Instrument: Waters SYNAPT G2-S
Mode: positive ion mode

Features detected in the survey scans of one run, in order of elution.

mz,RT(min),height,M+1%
169.122,2.66,1.9e3,-
491.804,2.66,1.9e3,-
297.168,2.66,4.8e2,-
259.133,2.66,3.6e2,-
226.144,2.68,7.5e3,17
197.129,2.68,7.4e3,13
266.137,2.68,5.6e3,-
447.092,2.68,2.4e3,-
167.107,2.68,2.4e3,-
151.112,2.68,1.8e3,-
196.133,2.68,1.5e3,-
133.101,2.68,1.4e3,-
178.086,2.68,9.7e2,-
280.096,2.68,8.7e2,-
186.112,2.68,6.8e2,-
279.159,2.68,4.9e2,-
395.204,2.68,3.7e2,-
445.076,2.69,7.6e3,-
173.133,2.69,2.6e3,-
153.091,2.69,1.8e3,-
273.168,2.69,1.1e3,-
191.143,2.69,1.0e3,-
204.102,2.69,8.4e2,-
308.145,2.69,7.8e2,-
319.150,2.69,3.7e2,-
287.146,2.72,4.0e3,-
181.086,2.72,1.1e3,-
353.217,2.72,1.1e3,-
229.141,2.72,6.2e2,-
321.171,2.72,4.8e2,-
137.060,2.72,4.5e2,-
117.070,2.72,4.1e2,-
269.136,2.74,3.7e3,-
223.131,2.74,1.6e3,-
325.198,2.74,1.3e3,-
165.128,2.74,8.1e2,-
282.131,2.74,7.9e2,-
292.121,2.74,5.9e2,-
251.139,2.74,4.8e2,-
211.133,2.74,3.7e2,-
162.091,2.76,6.0e3,-
249.124,2.76,3.1e3,-
305.089,2.76,2.5e3,-
161.108,2.76,1.8e3,-
225.124,2.76,1.7e3,-
234.149,2.76,1.2e3,-
198.113,2.76,1.1e3,-
179.119,2.76,1.1e3,-
180.102,2.76,7.6e2,-
249.185,2.76,6.5e2,-
263.164,2.76,3.9e2,-
246.044,2.77,5.4e3,-
186.092,2.77,2.6e3,-
385.146,2.77,2.5e3,-
148.079,2.77,2.0e3,-
190.087,2.77,1.5e3,-
118.066,2.77,1.4e3,-
387.163,2.77,1.3e3,-
337.163,2.77,6.5e2,-
103.055,2.77,5.7e2,-
309.131,2.77,4.9e2,-
185.118,2.77,4.2e2,-
135.044,2.77,4.0e2,-
346.222,2.79,8.3e3,15
501.172,2.79,5.5e3,28
174.058,2.79,2.9e3,-
120.996,2.79,1.5e3,-
463.087,2.79,1.4e3,-
465.100,2.79,1.1e3,-
293.136,2.79,9.2e2,-
173.096,2.79,8.5e2,-
147.987,2.79,8.0e2,-
117.996,2.79,7.4e2,-
100.076,2.79,7.4e2,-
102.001,2.79,5.1e2,-
193.087,2.79,4.3e2,-
176.071,2.79,4.3e2,-
311.182,2.79,4.0e2,-
203.143,2.79,3.6e2,-
122.028,2.79,3.6e2,-
107.049,2.81,3.1e3,-
285.148,2.81,2.9e3,-
287.092,2.81,2.1e3,-
159.081,2.81,2.0e3,-
147.081,2.81,1.6e3,-
463.123,2.81,1.3e3,-
517.146,2.81,1.3e3,-
153.055,2.81,1.1e3,-
423.160,2.81,7.1e2,-
277.144,2.81,6.6e2,-
101.042,2.81,5.2e2,-
321.167,2.81,5.2e2,-
339.176,2.81,4.7e2,-
291.134,2.81,4.7e2,-
362.171,2.81,4.3e2,-
170.118,2.83,7.8e3,14
175.149,2.83,3.9e3,-
189.128,2.83,2.2e3,-
285.075,2.83,1.7e3,-
383.169,2.83,1.5e3,-
396.167,2.83,1.1e3,-
409.182,2.83,8.4e2,-
351.016,2.83,5.0e2,-
233.153,2.83,4.2e2,-
113.964,2.83,3.8e2,-
145.030,2.83,3.8e2,-
457.204,2.84,3.0e3,-
191.107,2.84,1.9e3,-
237.149,2.84,1.8e3,-
306.132,2.84,1.2e3,-
177.127,2.84,1.0e3,-
239.127,2.84,9.8e2,-
177.056,2.84,4.1e2,-
371.168,2.86,1.8e3,-
133.102,2.86,1.5e3,-
175.112,2.86,1.4e3,-
371.207,2.86,1.2e3,-
147.117,2.86,1.0e3,-
279.172,2.86,8.2e2,-
265.155,2.86,7.7e2,-
287.054,2.86,7.5e2,-
349.137,2.88,7.9e3,-
235.108,2.88,4.5e3,-
491.118,2.88,4.1e3,-
331.127,2.88,3.4e3,17
233.128,2.88,3.0e3,-
134.097,2.88,2.9e3,-
268.154,2.88,2.4e3,-
121.065,2.88,1.9e3,-
315.087,2.88,1.7e3,-
191.119,2.88,1.7e3,-
181.050,2.88,1.4e3,-
197.117,2.88,1.3e3,-
193.123,2.88,1.0e3,-
179.107,2.88,9.2e2,-
236.091,2.88,5.4e2,-
293.134,2.88,4.4e2,-
275.091,2.89,5.8e3,-
149.060,2.89,4.8e3,-
257.082,2.89,1.4e3,-
249.148,2.89,1.3e3,-
240.160,2.89,1.1e3,-
223.094,2.89,5.8e2,-
433.113,2.89,5.8e2,-
127.040,2.89,4.2e2,-
266.097,2.89,3.7e2,-
121.102,2.91,7.9e3,-
195.175,2.91,7.8e3,14
213.185,2.91,7.0e3,14
427.169,2.91,6.5e3,12
389.217,2.91,4.6e3,17
107.086,2.91,3.8e3,-
447.092,2.91,3.0e3,-
135.117,2.91,2.6e3,-
235.167,2.91,2.1e3,-
214.085,2.91,1.6e3,-
442.128,2.91,1.6e3,-
285.131,2.91,1.3e3,-
149.133,2.91,1.3e3,-
109.102,2.91,1.1e3,-
473.170,2.91,8.6e2,-
443.136,2.91,8.4e2,-
245.139,2.91,8.4e2,-
353.195,2.91,7.9e2,-
157.122,2.91,7.9e2,-
137.133,2.91,6.5e2,-
433.181,2.91,6.0e2,-
335.185,2.91,5.5e2,-
413.177,2.91,5.4e2,-
267.121,2.91,5.4e2,-
395.225,2.91,5.1e2,-
205.086,2.91,4.8e2,-
187.075,2.91,4.6e2,-
281.173,2.91,4.0e2,-
170.060,2.93,6.1e3,-
387.162,2.93,4.9e3,22
203.128,2.93,2.0e3,-
264.121,2.93,1.9e3,-
253.141,2.93,1.8e3,-
185.118,2.93,1.2e3,-
267.158,2.93,9.6e2,-
382.207,2.93,8.2e2,-
403.133,2.93,8.2e2,-
317.102,2.93,6.6e2,-
150.092,2.93,5.6e2,-
280.096,2.93,3.9e2,-
160.076,2.93,3.8e2,-
487.062,2.95,5.7e3,-
179.034,2.95,3.9e3,-
226.144,2.95,3.7e3,16
123.045,2.95,3.6e3,-
151.039,2.95,1.8e3,-
153.019,2.95,1.3e3,-
431.097,2.95,1.1e3,-
320.152,2.95,5.9e2,-
468.140,2.95,3.8e2,-
346.223,2.96,4.4e3,-
130.051,2.99,5.6e3,-
167.107,2.99,2.9e3,-
151.076,2.99,2.8e3,-
